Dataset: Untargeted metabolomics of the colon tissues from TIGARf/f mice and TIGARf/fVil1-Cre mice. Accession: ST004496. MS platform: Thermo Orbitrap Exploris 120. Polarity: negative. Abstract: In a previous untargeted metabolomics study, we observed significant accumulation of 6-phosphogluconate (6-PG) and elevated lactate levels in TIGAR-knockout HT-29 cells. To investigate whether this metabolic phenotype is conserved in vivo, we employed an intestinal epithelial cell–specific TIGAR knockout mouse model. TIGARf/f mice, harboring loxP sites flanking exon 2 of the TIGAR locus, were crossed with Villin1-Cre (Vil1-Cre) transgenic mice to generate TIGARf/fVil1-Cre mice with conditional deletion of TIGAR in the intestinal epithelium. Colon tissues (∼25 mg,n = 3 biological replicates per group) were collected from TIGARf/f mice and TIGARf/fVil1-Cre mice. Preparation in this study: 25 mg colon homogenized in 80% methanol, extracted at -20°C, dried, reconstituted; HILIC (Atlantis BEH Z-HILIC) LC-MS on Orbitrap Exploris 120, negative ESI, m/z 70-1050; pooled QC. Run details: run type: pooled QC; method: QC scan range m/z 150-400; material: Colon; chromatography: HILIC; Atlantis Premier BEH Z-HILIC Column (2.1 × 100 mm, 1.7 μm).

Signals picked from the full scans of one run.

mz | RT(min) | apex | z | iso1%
163.0373 | 8.28 | 7.1e3 | - | -
171.0301 | 8.28 | 6.2e3 | - | -
155.0237 | 8.28 | 4.6e3 | - | -
307.0279 | 8.29 | 3.3e3 | - | -
248.1656 | 8.29 | 3.3e3 | - | -
233.9240 | 8.31 | 3.8e3 | - | -
318.9799 | 8.31 | 3.2e3 | - | -
262.0721 | 8.32 | 3.4e3 | - | -
367.9528 | 8.32 | 3.2e3 | - | -
168.9807 | 8.33 | 2.2e4 | - | -
267.2329 | 8.34 | 3.8e3 | - | -
169.0049 | 8.34 | 3.4e3 | - | -
216.0819 | 8.35 | 1.3e4 | - | -
238.9682 | 8.35 | 1.1e4 | - | -
218.1675 | 8.35 | 6.9e3 | - | -
172.0502 | 8.35 | 5.7e3 | - | -
169.0264 | 8.35 | 5.3e3 | - | -
291.0634 | 8.35 | 3.5e3 | - | -
209.0044 | 8.35 | 3.1e3 | - | -
204.0695 | 8.35 | 9.4e3 | - | -
365.9552 | 8.35 | 7.8e3 | - | -
248.9864 | 8.37 | 5.4e3 | - | -
369.9795 | 8.37 | 3.9e3 | - | -
203.9471 | 8.38 | 6.7e3 | - | -
216.0818 | 8.40 | 1.3e4 | - | -
229.0645 | 8.40 | 5.8e3 | - | -
320.9709 | 8.41 | 6.1e3 | - | -
192.9894 | 8.42 | 3.2e3 | - | -
206.1550 | 8.42 | 3.6e3 | - | -
216.0819 | 8.45 | 1.2e4 | - | -
240.9648 | 8.45 | 3.5e3 | - | -
393.9718 | 8.45 | 3.2e3 | - | -
328.9685 | 8.46 | 5.5e3 | - | -
162.9825 | 8.46 | 3.8e3 | - | -
194.0823 | 8.46 | 3.3e3 | - | -
295.2273 | 8.47 | 3.4e3 | - | -
159.0423 | 8.47 | 1.4e4 | - | -
174.9825 | 8.47 | 9.9e3 | - | -
156.0190 | 8.47 | 9.1e3 | - | -
288.0078 | 8.47 | 4.3e3 | - | -
162.0422 | 8.47 | 4.0e3 | - | -
231.1753 | 8.47 | 3.3e3 | - | -
158.0471 | 8.47 | 3.2e3 | - | -
201.9499 | 8.49 | 1.5e4 | - | -
322.9679 | 8.49 | 3.4e3 | - | -
169.1234 | 8.50 | 3.5e3 | - | -
262.0721 | 8.50 | 3.3e3 | - | -
265.9870 | 8.51 | 1.5e4 | - | -
180.0665 | 8.51 | 3.6e3 | - | -
318.2884 | 8.51 | 3.5e3 | - | -
283.9529 | 8.52 | 1.4e4 | - | -
227.1078 | 8.52 | 4.0e3 | - | -
256.9343 | 8.52 | 3.6e3 | - | -
386.9424 | 8.53 | 1.7e4 | - | -
304.9399 | 8.54 | 2.0e4 | - | -
180.9235 | 8.54 | 6.1e3 | - | -
332.9621 | 8.54 | 5.6e3 | - | -
164.0350 | 8.54 | 3.4e3 | - | -
168.9817 | 8.54 | 2.4e4 | - | -
262.9551 | 8.54 | 2.1e4 | - | -
216.0819 | 8.54 | 1.3e4 | - | -
217.0659 | 8.54 | 1.1e4 | - | -
174.9824 | 8.54 | 8.4e3 | - | -
158.0470 | 8.54 | 3.6e3 | - | -
197.1182 | 8.54 | 3.3e3 | - | -
164.9781 | 8.55 | 5.1e3 | - | -
169.0083 | 8.55 | 4.3e3 | - | -
168.1031 | 8.55 | 3.7e3 | - | -
397.2255 | 8.55 | 3.2e3 | - | -
151.0262 | 8.56 | 3.6e3 | - | -
344.9576 | 8.57 | 1.4e4 | - | -
239.0673 | 8.57 | 3.6e3 | - | -
306.9368 | 8.58 | 6.5e3 | - | -
168.9805 | 8.59 | 2.8e4 | - | -
216.0818 | 8.59 | 1.3e4 | - | -
295.8384 | 8.59 | 4.7e3 | - | -
220.1470 | 8.59 | 3.6e3 | - | -
280.8949 | 8.59 | 3.1e3 | - | -
329.9878 | 8.60 | 7.4e3 | - | -
222.9520 | 8.60 | 1.0e4 | - | -
169.0131 | 8.60 | 4.3e3 | - | -
254.1397 | 8.60 | 3.2e3 | - | -
278.9870 | 8.61 | 6.8e3 | - | -
152.9961 | 8.61 | 3.8e3 | - | -
166.0622 | 8.61 | 3.5e3 | - | -
220.9445 | 8.62 | 5.9e3 | - | -
194.9885 | 8.62 | 3.8e3 | - | -
375.1783 | 8.64 | 3.4e3 | - | -
251.1652 | 8.67 | 3.2e3 | - | -
302.9478 | 8.68 | 4.7e3 | - | -
180.0664 | 8.68 | 3.9e3 | - | -
267.2328 | 8.68 | 3.5e3 | - | -
168.9764 | 8.69 | 6.5e3 | - | -
259.9086 | 8.70 | 3.8e3 | - | -
368.9184 | 8.71 | 7.0e3 | - | -
183.9839 | 8.71 | 4.8e3 | - | -
169.0043 | 8.71 | 4.1e3 | - | -
168.9808 | 8.72 | 2.8e4 | - | -
347.9892 | 8.72 | 1.2e4 | - | -
185.0820 | 8.72 | 3.5e3 | - | -
192.9731 | 8.72 | 3.3e3 | - | -
318.2884 | 8.72 | 3.2e3 | - | -
270.2073 | 8.73 | 3.5e3 | - | -
369.9796 | 8.73 | 4.3e3 | - | -
392.9375 | 8.75 | 1.2e4 | - | -
311.9689 | 8.75 | 1.1e4 | - | -
168.9665 | 8.75 | 4.8e3 | - | -
368.9307 | 8.76 | 4.1e3 | - | -
295.9741 | 8.77 | 4.1e3 | - | -
393.9717 | 8.77 | 4.0e3 | - | -
269.9583 | 8.78 | 6.5e3 | - | -
169.0117 | 8.78 | 4.7e3 | - | -
176.0718 | 8.78 | 3.6e3 | - | -
255.2465 | 8.79 | 4.0e3 | - | -
233.9241 | 8.79 | 3.8e3 | - | -
305.8909 | 8.81 | 7.1e3 | - | -
229.9659 | 8.83 | 8.3e3 | - | -
395.9487 | 8.83 | 6.6e3 | - | -
323.9458 | 8.83 | 3.6e3 | - | -
169.0068 | 8.83 | 3.5e3 | - | -
253.9636 | 8.83 | 3.3e3 | - | -
194.9885 | 8.83 | 3.2e3 | - | -
168.9765 | 8.84 | 8.7e3 | - | -
295.1550 | 8.84 | 3.7e3 | - | -
390.8681 | 8.84 | 3.7e3 | - | -
291.0634 | 8.84 | 3.5e3 | - | -
221.0819 | 8.84 | 3.2e3 | - | -
218.9763 | 8.85 | 4.1e3 | - | -
156.9124 | 8.85 | 3.3e3 | - | -
352.9448 | 8.85 | 2.4e4 | - | -
284.1138 | 8.85 | 5.6e3 | - | -
186.9584 | 8.85 | 5.4e3 | - | -
287.9770 | 8.85 | 3.9e3 | - | -
376.9059 | 8.86 | 6.0e3 | - | -
347.9320 | 8.87 | 1.8e4 | - | -
191.1078 | 8.87 | 4.8e3 | - | -
203.0739 | 8.87 | 4.8e3 | - | -
268.9614 | 8.87 | 3.8e3 | - | -
168.0311 | 8.87 | 3.5e3 | - | -
179.1076 | 8.87 | 3.2e3 | - | -
338.9632 | 8.87 | 3.2e3 | - | -
156.9908 | 8.88 | 4.0e3 | - | -
396.2176 | 8.88 | 3.8e3 | - | -
323.8882 | 8.88 | 3.6e3 | - | -
262.9291 | 8.89 | 1.1e4 | - | -
224.9339 | 8.89 | 7.2e3 | - | -
365.9024 | 8.89 | 7.2e3 | - | -
339.3263 | 8.89 | 3.6e3 | - | -
211.0360 | 8.89 | 3.4e3 | - | -
232.9654 | 8.89 | 3.2e3 | - | -
242.9861 | 8.90 | 5.2e3 | - | -
241.9424 | 8.90 | 5.2e3 | - | -
270.9423 | 8.91 | 2.0e4 | - | -
371.9508 | 8.91 | 1.5e4 | - | -
326.9089 | 8.91 | 3.6e3 | - | -
292.0941 | 8.91 | 3.2e3 | - | -
235.9846 | 8.92 | 4.1e3 | - | -
391.9135 | 8.92 | 3.3e3 | - | -
286.9164 | 8.93 | 6.5e3 | - | -
169.1234 | 8.93 | 4.3e3 | - | -
213.9710 | 8.93 | 4.1e3 | - | -
280.1553 | 8.93 | 3.9e3 | - | -
306.0621 | 8.93 | 3.9e3 | - | -
177.9055 | 8.93 | 3.9e3 | - | -
350.9644 | 8.93 | 3.2e3 | - | -
180.9263 | 8.94 | 6.9e3 | - | -
265.9296 | 8.94 | 6.0e3 | - | -
318.2884 | 8.94 | 4.1e3 | - | -
163.0374 | 8.94 | 3.7e3 | - | -
310.9933 | 8.94 | 3.5e3 | - | -
259.9086 | 8.94 | 3.5e3 | - | -
166.0180 | 8.95 | 1.6e4 | - | -
158.0823 | 8.95 | 4.0e3 | - | -
194.0824 | 8.95 | 3.5e3 | - | -
313.1646 | 8.95 | 3.4e3 | - | -
310.9349 | 8.96 | 1.2e4 | - | -
314.9434 | 8.96 | 1.0e4 | - | -
169.0044 | 8.96 | 5.3e3 | - | -
158.0348 | 8.96 | 4.5e3 | - | -
313.0215 | 8.96 | 8.7e3 | - | -
152.0353 | 8.96 | 5.7e3 | - | -
365.2840 | 8.96 | 3.6e3 | - | -
296.9777 | 8.96 | 3.4e3 | - | -
173.0457 | 8.96 | 3.4e3 | - | -
230.9164 | 8.96 | 3.3e3 | - | -
395.9116 | 8.97 | 1.0e4 | - | -
228.9318 | 8.98 | 8.0e3 | - | -
375.1110 | 8.98 | 4.1e3 | - | -
382.9822 | 8.98 | 3.2e3 | - | -
355.9194 | 8.99 | 1.8e4 | - | -
355.1415 | 8.99 | 6.2e3 | - | -
232.9843 | 8.99 | 5.0e3 | - | -
256.9379 | 8.99 | 4.1e3 | - | -
320.9609 | 8.99 | 3.3e3 | - | -
328.9010 | 9.00 | 4.2e3 | - | -
152.9960 | 9.00 | 3.7e3 | - | -
255.2505 | 9.01 | 5.3e3 | - | -
227.1078 | 9.01 | 5.0e3 | - | -
155.0714 | 9.01 | 3.9e3 | - | -
202.0734 | 9.01 | 3.8e3 | - | -
264.9261 | 9.01 | 3.8e3 | - | -
347.9063 | 9.01 | 3.4e3 | - | -
168.9806 | 9.02 | 2.8e4 | - | -
317.2849 | 9.02 | 1.4e4 | - | -
298.9485 | 9.02 | 6.7e3 | - | -
389.9164 | 9.03 | 1.1e4 | - | -
201.0200 | 9.03 | 5.3e3 | - | -
182.9217 | 9.03 | 5.0e3 | - | -
309.9113 | 9.04 | 1.2e4 | - | -
286.9276 | 9.04 | 7.9e3 | - | -
305.9222 | 9.04 | 6.6e3 | - | -
248.1656 | 9.04 | 4.4e3 | - | -
165.0340 | 9.04 | 3.8e3 | - | -
261.2223 | 9.05 | 1.2e4 | - | -
392.8916 | 9.05 | 7.1e3 | - | -
270.2073 | 9.05 | 4.4e3 | - | -
280.1552 | 9.05 | 4.0e3 | - | -
252.1968 | 9.05 | 3.4e3 | - | -
166.0662 | 9.06 | 5.9e3 | - | -
152.0023 | 9.06 | 5.2e3 | - | -
322.9933 | 9.06 | 4.4e3 | - | -
218.1675 | 9.06 | 3.8e3 | - | -
294.0234 | 9.06 | 3.7e3 | - | -
393.8429 | 9.06 | 3.6e3 | - | -
207.9450 | 9.06 | 1.6e4 | - | -
225.9112 | 9.06 | 1.5e4 | - | -
273.9168 | 9.06 | 7.6e3 | - | -
278.9396 | 9.06 | 4.6e3 | - | -
167.0132 | 9.06 | 4.1e3 | - | -
222.1581 | 9.06 | 3.8e3 | - | -
168.9968 | 9.07 | 2.3e4 | - | -
294.1793 | 9.07 | 1.5e4 | - | -
188.9391 | 9.07 | 1.2e4 | - | -
162.9400 | 9.07 | 1.1e4 | - | -
155.0270 | 9.07 | 6.4e3 | - | -
258.9809 | 9.07 | 6.4e3 | - | -
385.0128 | 9.07 | 5.5e3 | - | -
246.8968 | 9.07 | 3.5e3 | - | -
184.1424 | 9.07 | 3.4e3 | - | -
267.9006 | 9.08 | 6.5e3 | - | -
230.9863 | 9.08 | 6.5e3 | - | -
182.9640 | 9.08 | 6.2e3 | - | -
255.2465 | 9.08 | 5.5e3 | - | -
256.9378 | 9.08 | 4.7e3 | - | -
179.0715 | 9.08 | 3.2e3 | - | -
227.1290 | 9.09 | 9.7e3 | - | -
374.9253 | 9.09 | 9.0e3 | - | -
311.2957 | 9.09 | 8.0e3 | - | -
252.9905 | 9.09 | 5.3e3 | - | -
295.1548 | 9.09 | 4.6e3 | - | -
211.1532 | 9.09 | 4.0e3 | - | -
202.0731 | 9.09 | 3.2e3 | - | -
222.9368 | 9.10 | 2.1e4 | - | -
297.0471 | 9.10 | 1.0e4 | - | -
280.9686 | 9.10 | 8.0e3 | - | -
371.8926 | 9.10 | 6.5e3 | - | -
341.1949 | 9.10 | 6.1e3 | - | -
299.1327 | 9.10 | 5.3e3 | - | -
377.8988 | 9.10 | 4.5e3 | - | -
262.0721 | 9.10 | 4.2e3 | - | -
221.0819 | 9.10 | 3.9e3 | - | -
155.0826 | 9.10 | 3.6e3 | - | -
238.0719 | 9.11 | 1.0e4 | - | -
198.9909 | 9.11 | 5.4e3 | - | -
198.8923 | 9.11 | 4.2e3 | - | -
294.0653 | 9.12 | 1.1e4 | - | -
242.2207 | 9.12 | 7.9e3 | - | -
285.8669 | 9.12 | 5.9e3 | - | -
295.8385 | 9.12 | 4.6e3 | - | -
287.9942 | 9.12 | 3.8e3 | - | -
194.9397 | 9.13 | 2.1e4 | - | -
358.8926 | 9.13 | 1.2e4 | - | -
342.9792 | 9.13 | 1.0e4 | - | -
255.1239 | 9.13 | 7.6e3 | - | -
204.9136 | 9.13 | 5.4e3 | - | -
213.1132 | 9.13 | 3.5e3 | - | -
337.9080 | 9.14 | 2.1e4 | - | -
197.0204 | 9.14 | 1.3e4 | - | -
350.9065 | 9.14 | 1.2e4 | - | -
227.9083 | 9.14 | 5.2e3 | - | -
339.3262 | 9.14 | 4.6e3 | - | -
255.1964 | 9.14 | 4.5e3 | - | -
163.8964 | 9.14 | 4.3e3 | - | -
183.1390 | 9.15 | 2.5e4 | - | -
210.1579 | 9.15 | 1.5e4 | - | -
375.1784 | 9.15 | 5.3e3 | - | -
350.2442 | 9.15 | 5.1e3 | - | -
252.8985 | 9.15 | 4.1e3 | - | -
298.1562 | 9.15 | 4.0e3 | - | -
220.9360 | 9.15 | 3.5e3 | - | -
267.0925 | 9.15 | 3.2e3 | - | -
226.1812 | 9.15 | 1.2e4 | - | -
223.8881 | 9.15 | 6.4e3 | - | -
317.1064 | 9.15 | 6.1e3 | - | -
247.9376 | 9.15 | 5.0e3 | - | -
293.1374 | 9.15 | 4.0e3 | - | -
249.1496 | 9.16 | 1.8e4 | - | -
281.8466 | 9.16 | 4.2e3 | - | -
310.1755 | 9.16 | 3.7e3 | - | -
169.0016 | 9.17 | 8.2e3 | - | -
237.1086 | 9.17 | 5.0e3 | - | -
202.0260 | 9.17 | 4.9e3 | - | -
322.9934 | 9.17 | 4.3e3 | - | -
193.0093 | 9.17 | 4.0e3 | - | -
219.8751 | 9.17 | 3.7e3 | - | -
226.8302 | 9.17 | 3.2e3 | - | -
239.1288 | 9.18 | 1.4e4 | - | -
270.2156 | 9.18 | 5.1e3 | - | -
243.1965 | 9.18 | 4.3e3 | - | -
306.0620 | 9.18 | 3.9e3 | - | -
291.0907 | 9.19 | 2.7e4 | 1 | 18
398.9233 | 9.19 | 9.9e3 | - | -
243.0061 | 9.19 | 9.4e3 | - | -
342.9988 | 9.19 | 8.2e3 | - | -
277.1444 | 9.19 | 7.9e3 | - | -
308.9778 | 9.19 | 3.7e3 | - | -
283.2277 | 9.19 | 3.5e3 | - | -
312.1718 | 9.20 | 1.5e4 | - | -
235.1214 | 9.20 | 1.2e4 | - | -
353.1993 | 9.20 | 8.0e3 | - | -
295.2268 | 9.20 | 6.0e3 | - | -
296.9776 | 9.20 | 4.3e3 | - | -
264.8802 | 9.20 | 4.0e3 | - | -
202.9937 | 9.20 | 3.8e3 | - | -
260.9967 | 9.21 | 5.9e3 | - | -
243.9056 | 9.21 | 4.4e3 | - | -
257.2121 | 9.21 | 4.4e3 | - | -
156.9124 | 9.21 | 3.8e3 | - | -
198.9656 | 9.22 | 1.1e4 | - | -
310.8888 | 9.23 | 2.6e4 | - | -
176.9837 | 9.23 | 1.5e4 | - | -
214.0707 | 9.23 | 7.2e3 | - | -
196.8529 | 9.23 | 4.3e3 | - | -
268.9614 | 9.23 | 3.6e3 | - | -
162.9029 | 9.23 | 3.6e3 | - | -
242.9862 | 9.23 | 3.5e3 | - | -
180.0311 | 9.24 | 8.5e3 | - | -
220.1789 | 9.24 | 5.3e3 | - | -
191.1078 | 9.24 | 3.9e3 | - | -
291.0634 | 9.24 | 3.5e3 | - | -
205.1598 | 9.24 | 2.7e4 | - | -
252.9302 | 9.24 | 1.5e4 | - | -
243.1794 | 9.24 | 1.1e4 | - | -
283.8697 | 9.24 | 1.0e4 | - | -
232.9404 | 9.24 | 6.4e3 | - | -
299.0440 | 9.24 | 6.2e3 | - | -
251.1652 | 9.24 | 5.6e3 | - | -
248.1656 | 9.24 | 4.4e3 | - | -
375.1109 | 9.24 | 3.9e3 | - | -
347.9062 | 9.24 | 3.6e3 | - | -
326.9090 | 9.24 | 3.4e3 | - | -
201.9061 | 9.25 | 2.9e4 | - | -
270.2519 | 9.25 | 7.6e3 | - | -
260.9152 | 9.25 | 6.3e3 | - | -
323.8882 | 9.25 | 5.3e3 | - | -
168.9649 | 9.25 | 5.0e3 | - | -
171.0661 | 9.25 | 3.8e3 | - | -
211.0974 | 9.25 | 3.7e3 | - | -
385.0034 | 9.26 | 1.4e4 | - | -
384.9968 | 9.26 | 1.3e4 | - | -
234.9755 | 9.26 | 1.2e4 | - | -
218.9762 | 9.26 | 5.7e3 | - | -
255.2464 | 9.26 | 5.0e3 | - | -
163.8963 | 9.26 | 4.3e3 | - | -
396.2176 | 9.26 | 4.1e3 | - | -
290.8990 | 9.26 | 3.8e3 | - | -
309.1721 | 9.27 | 1.7e4 | - | -
254.1479 | 9.27 | 1.1e4 | - | -
207.1391 | 9.27 | 8.4e3 | - | -
176.9290 | 9.27 | 8.0e3 | - | -
198.1580 | 9.27 | 7.6e3 | - | -
273.1343 | 9.27 | 6.2e3 | - | -
272.9328 | 9.27 | 5.5e3 | - | -
218.0821 | 9.27 | 5.4e3 | - | -
230.9164 | 9.27 | 4.5e3 | - | -
328.9677 | 9.27 | 3.6e3 | - | -
306.0619 | 9.27 | 3.4e3 | - | -
185.1547 | 9.28 | 1.1e4 | - | -
158.1266 | 9.28 | 9.2e3 | - | -
338.2392 | 9.28 | 5.7e3 | - | -
222.1580 | 9.28 | 5.0e3 | - | -
382.9820 | 9.28 | 4.8e3 | - | -
292.9828 | 9.28 | 4.3e3 | - | -
234.1499 | 9.28 | 3.3e3 | - | -
176.0718 | 9.28 | 3.2e3 | - | -
317.1396 | 9.29 | 7.0e3 | - | -
251.1481 | 9.29 | 5.8e3 | - | -
232.9653 | 9.29 | 5.2e3 | - | -
218.1675 | 9.29 | 5.0e3 | - | -
171.0301 | 9.29 | 3.2e3 | - | -
228.2050 | 9.30 | 9.8e3 | - | -
312.8857 | 9.30 | 8.5e3 | - | -
255.2505 | 9.30 | 6.4e3 | - | -
182.9877 | 9.30 | 6.2e3 | - | -
376.8762 | 9.30 | 5.8e3 | - | -
287.9941 | 9.30 | 4.5e3 | - | -
221.0818 | 9.30 | 4.2e3 | - | -
390.8529 | 9.30 | 4.0e3 | - | -
204.0691 | 9.30 | 3.7e3 | - | -
213.9710 | 9.30 | 3.6e3 | - | -
